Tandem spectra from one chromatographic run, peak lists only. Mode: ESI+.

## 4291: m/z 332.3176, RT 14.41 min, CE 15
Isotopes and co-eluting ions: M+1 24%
(91.057,28%); (240.263,57%); (241.266,10%); (332.318,100%)

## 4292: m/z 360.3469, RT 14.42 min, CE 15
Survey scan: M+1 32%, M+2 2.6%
(58.069,2%); (91.057,6%); (110.049,1%); (121.067,1%); (158.090,1%); (162.076,1%); (179.081,2%); (203.047,1%); (216.133,1%); (219.117,1%); (227.823,1%); (246.278,1%); (268.291,31%); (269.294,6%); (270.234,2%); (285.839,2%); (316.250,1%); (319.271,1%); (331.155,2%); (335.871,2%); (344.249,1%); (360.347,100%)

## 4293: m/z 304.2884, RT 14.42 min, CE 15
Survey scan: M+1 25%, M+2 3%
(59.038,4%); (91.020,6%); (91.057,37%); (95.053,4%); (117.072,4%); (120.082,4%); (146.096,3%); (154.926,5%); (177.113,9%); (198.914,4%); (212.234,100%); (213.236,20%); (233.140,4%); (233.155,3%); (251.145,4%); (252.305,14%); (270.944,5%); (278.252,4%); (289.144,3%); (304.289,90%)

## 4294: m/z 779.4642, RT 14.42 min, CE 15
(102.055,26%); (130.106,34%); (270.139,28%); (316.141,27%); (463.248,32%); (472.245,26%); (477.242,26%); (549.795,43%); (564.298,56%); (569.637,36%); (574.918,75%); (597.342,27%); (629.360,41%); (656.302,40%); (658.003,36%); (678.342,36%); (682.846,31%); (726.718,50%); (730.351,38%); (758.701,94%); (762.651,48%); (766.271,100%)

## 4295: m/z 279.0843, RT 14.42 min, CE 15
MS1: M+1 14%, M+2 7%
(94.068,3%); (117.072,6%); (128.061,4%); (139.058,5%); (141.013,3%); (141.071,4%); (154.077,3%); (171.033,5%); (173.047,20%); (173.053,8%); (183.029,6%); (185.809,4%); (201.042,100%); (201.113,5%); (202.044,43%); (219.049,3%); (244.907,3%); (279.083,52%)

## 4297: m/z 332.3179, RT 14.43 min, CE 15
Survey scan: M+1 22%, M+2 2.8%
(65.940,7%); (68.946,4%); (91.057,19%); (91.067,3%); (92.060,3%); (97.895,3%); (122.965,3%); (132.840,3%); (146.969,5%); (148.184,6%); (150.166,3%); (161.083,5%); (164.004,2%); (181.200,3%); (216.159,3%); (240.262,49%); (241.265,5%); (251.874,3%); (266.249,3%); (290.861,6%); (297.211,5%); (332.318,100%)

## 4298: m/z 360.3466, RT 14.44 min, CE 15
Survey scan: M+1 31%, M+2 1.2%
(91.056,23%); (92.059,2%); (115.938,7%); (121.061,2%); (129.140,2%); (167.068,3%); (171.112,2%); (172.967,3%); (227.866,2%); (238.101,2%); (248.214,4%); (268.290,48%); (268.716,3%); (269.298,5%); (282.248,2%); (302.904,2%); (310.357,4%); (318.228,2%); (328.950,4%); (329.062,2%); (332.140,3%); (360.347,100%)

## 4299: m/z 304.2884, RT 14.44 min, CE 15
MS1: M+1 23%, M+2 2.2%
(91.057,27%); (122.059,2%); (143.071,3%); (165.125,2%); (167.925,2%); (175.100,1%); (212.233,33%); (213.239,7%); (216.088,7%); (216.922,4%); (236.037,2%); (239.810,1%); (257.279,3%); (290.211,6%); (291.780,2%); (292.849,1%); (300.931,2%); (304.288,100%)

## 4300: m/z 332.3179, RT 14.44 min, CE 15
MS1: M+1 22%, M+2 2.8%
(91.057,24%); (240.262,61%); (241.264,8%); (241.269,2%); (332.318,100%)

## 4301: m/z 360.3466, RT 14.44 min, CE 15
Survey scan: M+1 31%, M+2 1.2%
(91.057,6%); (92.060,5%); (109.078,1%); (111.984,1%); (136.077,3%); (138.060,2%); (178.100,2%); (195.087,1%); (225.136,2%); (256.217,2%); (257.142,2%); (267.188,1%); (268.291,36%); (269.291,7%); (270.232,3%); (272.144,2%); (276.182,1%); (302.882,2%); (303.122,1%); (342.961,2%); (345.239,3%); (360.347,100%)

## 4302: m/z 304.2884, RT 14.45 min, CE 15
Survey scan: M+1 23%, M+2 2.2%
(70.069,3%); (91.057,38%); (210.822,4%); (212.233,71%); (213.236,7%); (225.931,8%); (233.144,5%); (242.119,5%); (251.745,3%); (262.083,2%); (304.288,100%)

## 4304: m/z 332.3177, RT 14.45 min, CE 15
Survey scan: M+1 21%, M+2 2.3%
(61.032,2%); (62.079,3%); (70.060,2%); (77.938,2%); (91.057,24%); (102.892,3%); (108.905,6%); (113.960,3%); (136.822,9%); (143.037,2%); (166.007,2%); (178.897,3%); (195.171,4%); (197.919,2%); (217.757,4%); (235.037,3%); (240.262,58%); (241.267,13%); (243.780,3%); (249.745,4%); (327.678,4%); (332.317,100%)

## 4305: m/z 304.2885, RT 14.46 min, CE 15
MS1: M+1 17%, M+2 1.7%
(66.906,3%); (91.058,26%); (99.093,2%); (122.872,3%); (123.084,5%); (134.063,5%); (145.103,3%); (165.102,5%); (172.939,18%); (180.108,4%); (212.232,40%); (212.238,15%); (214.013,3%); (221.199,3%); (222.061,8%); (243.814,4%); (250.827,11%); (259.055,6%); (264.105,4%); (293.718,3%); (299.879,4%); (304.288,100%)

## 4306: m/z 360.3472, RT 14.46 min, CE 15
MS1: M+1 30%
(91.057,23%); (111.096,1%); (113.118,2%); (172.056,2%); (174.074,2%); (198.110,1%); (198.159,1%); (201.048,2%); (202.119,2%); (209.076,1%); (229.019,1%); (245.075,4%); (254.244,3%); (257.166,1%); (263.294,2%); (268.286,20%); (268.293,33%); (269.295,9%); (271.241,2%); (304.264,1%); (307.169,2%); (360.348,100%)

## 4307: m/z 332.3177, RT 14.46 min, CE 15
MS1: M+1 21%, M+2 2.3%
(91.057,18%); (92.061,2%); (240.262,57%); (241.266,9%); (332.318,100%)

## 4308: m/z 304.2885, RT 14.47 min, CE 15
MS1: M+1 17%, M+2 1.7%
(81.049,3%); (91.059,28%); (92.060,7%); (123.026,2%); (145.098,6%); (169.048,3%); (177.090,3%); (177.112,6%); (190.077,5%); (193.003,3%); (198.218,4%); (201.822,28%); (202.809,2%); (210.929,2%); (212.232,64%); (213.235,12%); (214.121,2%); (220.199,3%); (239.729,6%); (250.743,7%); (304.288,100%)

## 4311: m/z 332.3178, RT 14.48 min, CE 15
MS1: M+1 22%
(54.959,3%); (56.005,2%); (76.929,5%); (81.921,4%); (91.057,21%); (91.087,2%); (96.921,4%); (129.030,5%); (131.878,4%); (138.116,3%); (146.873,6%); (149.046,3%); (227.945,4%); (230.171,3%); (240.263,48%); (241.267,11%); (244.007,3%); (246.154,14%); (251.728,2%); (263.882,3%); (318.253,3%); (332.318,100%)

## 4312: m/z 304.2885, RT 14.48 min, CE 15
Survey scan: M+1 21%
(91.056,41%); (93.072,3%); (108.038,5%); (110.117,23%); (159.024,27%); (164.070,4%); (166.084,5%); (179.120,10%); (193.073,6%); (203.143,3%); (212.233,100%); (218.150,3%); (218.186,4%); (222.980,10%); (243.922,3%); (264.076,5%); (272.115,3%); (304.288,62%)

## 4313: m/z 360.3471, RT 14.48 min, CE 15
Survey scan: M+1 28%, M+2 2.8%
(59.066,4%); (83.087,2%); (91.057,26%); (131.831,2%); (134.061,2%); (143.043,2%); (144.111,2%); (178.994,2%); (200.108,3%); (219.761,2%); (266.149,2%); (268.290,46%); (268.833,1%); (269.290,7%); (269.301,3%); (270.308,3%); (271.239,3%); (291.199,2%); (347.342,2%); (360.347,100%)

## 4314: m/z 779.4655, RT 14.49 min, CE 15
(120.082,51%); (139.095,38%); (187.140,33%); (212.200,32%); (361.793,43%); (426.066,71%); (547.287,44%); (602.222,42%); (627.325,36%); (635.891,36%); (709.674,49%); (714.446,38%); (720.548,100%); (726.087,67%); (726.675,83%); (726.910,57%); (754.284,35%); (759.763,45%); (761.518,32%); (762.030,36%); (762.175,68%); (765.280,99%)

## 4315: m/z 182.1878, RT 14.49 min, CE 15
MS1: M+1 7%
(88.006,84%); (101.120,69%); (106.065,44%); (107.075,69%); (110.073,78%); (124.077,72%); (131.057,59%); (172.066,75%); (178.792,100%)

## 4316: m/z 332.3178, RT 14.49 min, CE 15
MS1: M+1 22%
(91.056,28%); (240.263,49%); (241.265,7%); (252.128,2%); (332.318,100%)

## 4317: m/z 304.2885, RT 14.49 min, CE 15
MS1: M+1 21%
(58.070,10%); (68.036,8%); (68.080,4%); (91.057,37%); (92.058,3%); (94.056,6%); (112.113,7%); (156.151,5%); (178.119,2%); (212.234,61%); (213.233,2%); (213.240,7%); (214.096,2%); (226.926,3%); (246.185,2%); (253.898,2%); (291.137,3%); (292.110,3%); (304.289,100%)

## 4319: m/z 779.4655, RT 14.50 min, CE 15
(95.064,18%); (260.098,18%); (503.279,22%); (518.323,18%); (570.299,34%); (618.619,24%); (637.002,58%); (639.989,26%); (644.372,17%); (669.333,20%); (674.733,19%); (682.595,19%); (682.614,22%); (693.295,19%); (697.637,45%); (701.310,18%); (713.539,26%); (714.728,31%); (741.019,100%); (773.422,41%); (774.540,27%); (776.352,48%)

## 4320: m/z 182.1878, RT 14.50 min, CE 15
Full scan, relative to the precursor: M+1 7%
(84.082,41%); (93.060,44%); (137.105,54%); (182.188,100%)

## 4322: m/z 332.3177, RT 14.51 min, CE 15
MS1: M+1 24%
(55.922,2%); (58.062,4%); (67.890,9%); (76.958,2%); (81.085,3%); (81.891,8%); (91.057,20%); (92.060,3%); (97.094,11%); (100.970,6%); (110.869,4%); (145.857,3%); (179.186,4%); (188.926,4%); (192.114,3%); (211.010,2%); (213.754,6%); (240.261,51%); (241.266,8%); (272.764,3%); (299.866,6%); (332.318,100%)

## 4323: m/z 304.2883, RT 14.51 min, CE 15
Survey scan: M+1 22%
(55.960,3%); (76.960,11%); (91.056,26%); (92.060,6%); (111.081,2%); (169.006,3%); (171.111,3%); (181.172,2%); (193.211,2%); (199.095,3%); (202.078,3%); (212.233,34%); (213.237,4%); (220.919,3%); (225.931,3%); (229.148,4%); (289.193,2%); (297.762,2%); (304.291,100%)

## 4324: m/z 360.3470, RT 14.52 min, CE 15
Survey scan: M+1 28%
(73.906,4%); (91.057,21%); (106.069,2%); (111.067,3%); (112.115,2%); (134.094,2%); (145.099,5%); (173.070,3%); (185.026,2%); (200.047,3%); (200.913,2%); (216.073,2%); (220.130,3%); (223.138,4%); (268.293,52%); (269.289,3%); (269.295,11%); (270.297,2%); (310.354,3%); (318.239,2%); (345.124,3%); (360.348,100%)

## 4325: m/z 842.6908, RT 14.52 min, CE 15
(140.094,35%); (189.042,100%); (297.116,28%); (386.923,20%); (506.237,18%); (572.827,22%); (585.094,19%); (647.298,19%); (669.862,22%); (689.768,24%); (701.754,22%); (731.407,22%); (757.811,29%); (762.696,56%); (763.852,22%); (765.497,22%); (766.835,19%); (779.748,29%); (802.382,29%); (811.912,28%); (814.804,22%); (829.504,31%)

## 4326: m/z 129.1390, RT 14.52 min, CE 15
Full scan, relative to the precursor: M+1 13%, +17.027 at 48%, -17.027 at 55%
(128.174,100%)

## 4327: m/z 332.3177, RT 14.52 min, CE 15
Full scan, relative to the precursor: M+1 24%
(91.057,21%); (240.263,49%); (241.264,7%); (241.270,5%); (332.317,100%)

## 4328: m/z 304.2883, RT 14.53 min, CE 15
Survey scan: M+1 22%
(58.068,6%); (91.056,56%); (92.060,22%); (101.853,2%); (115.086,6%); (134.096,4%); (138.091,4%); (164.098,3%); (187.130,9%); (189.109,5%); (212.233,75%); (213.236,8%); (218.081,7%); (242.949,3%); (269.730,4%); (276.918,6%); (289.194,5%); (300.798,6%); (304.285,69%); (304.291,100%)

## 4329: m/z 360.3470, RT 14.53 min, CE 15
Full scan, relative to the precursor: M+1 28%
(72.086,4%); (91.057,32%); (92.061,13%); (146.094,3%); (225.953,3%); (254.245,3%); (258.999,2%); (268.292,70%); (269.293,11%); (292.115,5%); (348.983,5%); (360.348,100%)

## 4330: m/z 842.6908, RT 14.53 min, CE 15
(70.068,32%); (197.102,26%); (380.235,31%); (484.219,30%); (539.272,25%); (554.708,75%); (560.524,100%); (585.578,56%); (589.151,34%); (599.000,27%); (601.875,28%); (638.560,36%); (655.725,28%); (669.322,33%); (729.617,29%); (754.971,28%); (755.198,82%); (762.277,30%); (820.021,67%); (821.367,28%); (837.053,45%); (838.859,68%)

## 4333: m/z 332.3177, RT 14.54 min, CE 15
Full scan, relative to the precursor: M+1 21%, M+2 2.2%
(62.074,4%); (68.994,6%); (78.959,3%); (80.010,3%); (88.085,6%); (88.121,2%); (91.057,15%); (92.059,3%); (93.992,5%); (104.880,4%); (108.007,4%); (133.032,6%); (180.022,3%); (183.856,4%); (206.091,3%); (222.748,4%); (224.023,4%); (227.155,7%); (240.262,57%); (241.002,3%); (241.265,13%); (332.318,100%)

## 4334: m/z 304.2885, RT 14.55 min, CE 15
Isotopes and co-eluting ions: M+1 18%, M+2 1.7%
(81.070,5%); (91.057,46%); (92.058,4%); (109.065,4%); (112.039,4%); (121.062,8%); (140.070,5%); (143.080,3%); (148.113,3%); (154.932,4%); (169.101,3%); (190.111,5%); (212.233,45%); (213.055,8%); (213.240,8%); (214.238,10%); (235.933,4%); (276.858,4%); (281.921,4%); (283.099,7%); (283.875,4%); (304.290,100%)

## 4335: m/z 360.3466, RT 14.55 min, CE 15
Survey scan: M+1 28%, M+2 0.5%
(58.067,2%); (91.057,14%); (93.063,3%); (177.098,2%); (179.979,19%); (222.174,6%); (264.191,2%); (268.292,59%); (269.291,2%); (270.229,3%); (284.219,2%); (346.189,3%); (356.844,17%); (360.346,100%)

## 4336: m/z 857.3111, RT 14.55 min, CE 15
(129.104,23%); (153.101,23%); (407.158,23%); (412.978,41%); (468.223,23%); (510.795,26%); (527.447,40%); (532.690,22%); (652.863,32%); (699.220,44%); (709.893,27%); (712.009,30%); (713.066,84%); (772.378,23%); (789.715,25%); (817.520,25%); (825.854,24%); (826.975,49%); (833.131,22%); (839.996,37%); (846.695,33%); (857.318,100%)

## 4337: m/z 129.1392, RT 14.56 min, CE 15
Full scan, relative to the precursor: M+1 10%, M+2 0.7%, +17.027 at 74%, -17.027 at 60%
(59.345,45%); (76.478,100%); (110.709,71%); (113.116,91%)

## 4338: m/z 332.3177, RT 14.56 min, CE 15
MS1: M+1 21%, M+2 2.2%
(91.057,19%); (92.061,4%); (240.262,45%); (241.267,12%); (332.318,100%)

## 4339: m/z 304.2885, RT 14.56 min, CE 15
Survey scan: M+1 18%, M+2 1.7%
(91.057,33%); (92.060,16%); (144.094,3%); (149.019,5%); (175.105,4%); (175.128,2%); (182.922,13%); (212.233,63%); (213.237,23%); (214.238,2%); (218.910,4%); (220.130,8%); (230.141,8%); (232.108,3%); (257.257,7%); (271.197,3%); (275.898,3%); (279.068,4%); (288.356,4%); (304.289,100%)

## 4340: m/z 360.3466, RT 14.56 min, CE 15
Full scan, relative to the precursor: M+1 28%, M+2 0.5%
(71.077,2%); (91.057,18%); (92.059,2%); (105.073,4%); (123.120,2%); (130.077,2%); (238.243,2%); (268.291,51%); (268.855,2%); (269.297,4%); (285.988,3%); (286.305,2%); (306.184,3%); (318.213,2%); (323.993,2%); (360.346,100%)

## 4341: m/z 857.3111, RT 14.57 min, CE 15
(86.098,58%); (201.121,43%); (298.093,27%); (357.159,38%); (371.181,32%); (439.232,34%); (472.194,36%); (521.614,50%); (619.239,29%); (662.371,27%); (670.323,32%); (682.841,39%); (710.870,70%); (726.381,45%); (789.263,27%); (793.095,30%); (809.194,48%); (817.144,98%); (819.945,28%); (822.457,100%); (831.398,32%); (840.765,27%)

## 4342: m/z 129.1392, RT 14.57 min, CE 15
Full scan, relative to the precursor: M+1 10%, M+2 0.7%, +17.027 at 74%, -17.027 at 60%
(77.041,100%); (121.263,88%); (121.280,71%)

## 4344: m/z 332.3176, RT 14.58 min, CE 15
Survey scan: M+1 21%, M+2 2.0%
(57.905,5%); (66.882,10%); (79.001,15%); (86.958,4%); (91.056,21%); (93.865,5%); (99.080,6%); (106.894,5%); (112.975,3%); (113.066,7%); (125.021,3%); (145.033,4%); (150.183,3%); (172.816,4%); (203.221,4%); (240.262,58%); (241.266,11%); (244.811,4%); (277.694,3%); (282.129,3%); (304.087,8%); (332.318,100%)

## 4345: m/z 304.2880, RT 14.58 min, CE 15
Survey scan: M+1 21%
(59.071,4%); (91.057,35%); (92.058,14%); (100.080,34%); (106.064,4%); (109.067,2%); (116.072,4%); (123.155,3%); (142.929,3%); (186.940,5%); (188.141,5%); (191.850,8%); (199.120,4%); (212.233,73%); (213.233,8%); (213.241,12%); (244.123,3%); (262.220,5%); (304.289,100%)

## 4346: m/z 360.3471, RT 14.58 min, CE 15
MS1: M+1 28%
(84.084,3%); (91.037,2%); (91.056,9%); (92.060,2%); (126.093,2%); (136.113,2%); (149.040,4%); (157.114,2%); (196.073,2%); (197.999,3%); (215.174,2%); (222.178,2%); (226.211,2%); (251.066,1%); (268.292,37%); (268.855,2%); (269.296,11%); (276.154,2%); (305.146,2%); (334.655,2%); (342.164,2%); (360.347,100%)

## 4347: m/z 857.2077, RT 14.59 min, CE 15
(58.008,12%); (86.099,14%); (155.982,100%); (227.100,12%); (237.200,21%); (602.317,20%); (618.973,19%); (638.363,12%); (700.358,12%); (720.472,13%); (755.155,21%); (763.096,28%); (787.722,12%); (817.007,30%); (817.510,13%); (817.644,29%); (824.607,24%); (842.363,32%); (842.519,20%); (845.884,14%); (847.431,26%); (849.602,13%)

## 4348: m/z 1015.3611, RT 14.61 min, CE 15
(172.107,43%); (444.669,49%); (518.432,34%); (543.714,52%); (576.769,53%); (598.251,58%); (626.249,45%); (637.249,52%); (652.636,54%); (660.268,35%); (674.238,63%); (690.626,100%); (706.197,38%); (721.317,35%); (788.353,72%); (821.355,39%); (854.177,64%); (911.610,48%); (924.897,58%); (952.027,99%); (964.932,58%); (972.296,61%)

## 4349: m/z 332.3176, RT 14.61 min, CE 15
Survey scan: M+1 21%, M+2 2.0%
(91.057,20%); (92.061,3%); (240.262,50%); (241.260,2%); (241.267,9%); (332.318,100%)

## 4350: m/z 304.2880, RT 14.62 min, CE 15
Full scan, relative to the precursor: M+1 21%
(58.069,4%); (78.987,8%); (91.057,51%); (94.067,4%); (109.079,8%); (117.060,8%); (119.088,4%); (154.083,14%); (176.060,5%); (187.110,4%); (212.232,45%); (213.236,8%); (220.165,6%); (232.128,7%); (233.144,4%); (238.137,5%); (265.009,5%); (266.991,5%); (270.958,5%); (287.127,5%); (287.167,4%); (304.288,100%)

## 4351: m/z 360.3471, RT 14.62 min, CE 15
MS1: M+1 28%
(58.069,3%); (84.048,8%); (90.879,3%); (91.052,6%); (91.056,18%); (123.100,2%); (187.142,2%); (226.118,3%); (228.107,3%); (259.073,5%); (259.115,5%); (268.291,61%); (269.294,19%); (360.346,100%)

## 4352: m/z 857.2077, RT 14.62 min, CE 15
(86.100,96%); (155.154,56%); (218.942,60%); (239.146,56%); (253.158,64%); (260.100,57%); (267.094,78%); (300.107,71%); (333.141,65%); (490.243,81%); (497.253,71%); (527.806,100%); (540.264,58%); (605.554,72%); (632.845,62%); (639.347,68%); (661.872,59%); (679.574,73%); (711.787,58%); (767.631,83%); (808.439,79%); (851.726,62%)

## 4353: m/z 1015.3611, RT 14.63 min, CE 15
(110.074,100%); (213.086,36%); (504.822,38%); (536.748,38%); (553.777,53%); (566.260,59%); (592.751,34%); (600.752,48%); (602.294,34%); (636.183,45%); (707.251,64%); (710.336,44%); (748.385,45%); (780.355,47%); (812.385,53%); (821.692,49%); (885.274,38%); (892.335,35%); (904.809,36%); (917.920,39%); (947.393,66%); (1003.992,94%)

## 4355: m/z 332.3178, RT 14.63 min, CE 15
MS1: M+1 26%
(52.023,7%); (61.091,6%); (64.057,4%); (89.913,6%); (91.057,23%); (104.981,6%); (111.869,3%); (119.987,4%); (120.850,4%); (180.875,4%); (197.142,3%); (200.207,6%); (208.139,3%); (209.089,4%); (239.727,4%); (240.262,59%); (241.265,12%); (250.073,7%); (267.046,7%); (272.150,3%); (284.914,4%); (332.317,100%)

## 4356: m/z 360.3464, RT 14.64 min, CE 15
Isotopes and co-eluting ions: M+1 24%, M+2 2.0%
(58.069,3%); (91.056,16%); (91.967,2%); (156.946,1%); (193.085,1%); (206.984,2%); (210.101,2%); (227.210,2%); (249.935,7%); (252.226,2%); (268.291,38%); (269.294,9%); (284.020,2%); (291.057,2%); (303.157,2%); (330.035,3%); (344.115,1%); (360.347,100%)

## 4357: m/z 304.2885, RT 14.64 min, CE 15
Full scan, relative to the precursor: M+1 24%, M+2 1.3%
(58.069,12%); (91.056,26%); (125.097,6%); (135.098,3%); (138.129,3%); (175.106,4%); (177.072,5%); (198.822,32%); (205.091,4%); (211.144,3%); (212.234,90%); (213.236,25%); (226.883,3%); (231.241,12%); (244.145,4%); (244.907,4%); (260.191,6%); (262.707,8%); (270.949,3%); (298.718,4%); (304.290,100%)

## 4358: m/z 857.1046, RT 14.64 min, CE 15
(260.100,32%); (438.248,30%); (548.201,40%); (661.871,41%); (669.343,34%); (674.924,49%); (676.919,53%); (806.940,39%); (808.693,37%); (815.386,44%); (816.476,33%); (817.006,39%); (817.018,100%); (817.131,35%); (821.216,32%); (830.873,30%); (836.148,46%); (838.625,36%); (840.832,80%); (845.433,36%); (848.371,30%); (851.809,30%)

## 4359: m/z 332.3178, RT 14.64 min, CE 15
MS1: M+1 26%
(91.056,28%); (92.060,3%); (240.262,61%); (241.264,10%); (329.395,8%); (332.316,100%)

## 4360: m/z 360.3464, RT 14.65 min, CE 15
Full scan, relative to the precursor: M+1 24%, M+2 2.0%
(87.952,3%); (91.056,14%); (129.139,2%); (133.065,3%); (152.055,3%); (152.080,3%); (153.064,3%); (183.114,2%); (238.249,2%); (261.151,2%); (268.291,53%); (269.293,14%); (269.298,9%); (270.233,2%); (323.956,2%); (344.208,2%); (357.736,2%); (360.347,100%)

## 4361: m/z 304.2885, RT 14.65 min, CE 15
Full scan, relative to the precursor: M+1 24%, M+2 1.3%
(58.067,5%); (84.083,2%); (91.056,23%); (92.062,5%); (118.065,3%); (129.067,6%); (135.058,6%); (141.071,3%); (151.088,2%); (159.082,3%); (159.110,3%); (185.222,3%); (191.140,3%); (204.126,3%); (212.232,13%); (212.238,7%); (257.904,4%); (262.175,3%); (265.988,4%); (267.331,18%); (289.180,2%); (304.289,100%)

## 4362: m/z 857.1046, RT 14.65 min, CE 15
(141.105,34%); (197.121,37%); (201.089,47%); (369.166,27%); (386.216,33%); (488.939,54%); (559.631,33%); (636.445,26%); (673.297,41%); (686.250,78%); (688.364,26%); (699.688,32%); (725.887,31%); (734.152,29%); (752.691,27%); (754.146,27%); (784.084,100%); (805.170,31%); (806.311,26%); (851.885,51%); (854.454,29%); (857.099,41%)

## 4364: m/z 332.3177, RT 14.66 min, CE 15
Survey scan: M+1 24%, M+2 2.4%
(51.909,3%); (52.075,6%); (74.893,3%); (91.057,29%); (154.038,3%); (208.261,6%); (228.800,3%); (233.730,2%); (240.262,52%); (241.266,12%); (241.862,5%); (251.813,8%); (264.871,2%); (266.053,3%); (266.077,2%); (280.198,14%); (294.899,3%); (296.693,3%); (297.943,3%); (315.918,7%); (320.854,3%); (332.317,100%)

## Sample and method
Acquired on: Waters SYNAPT G2-S
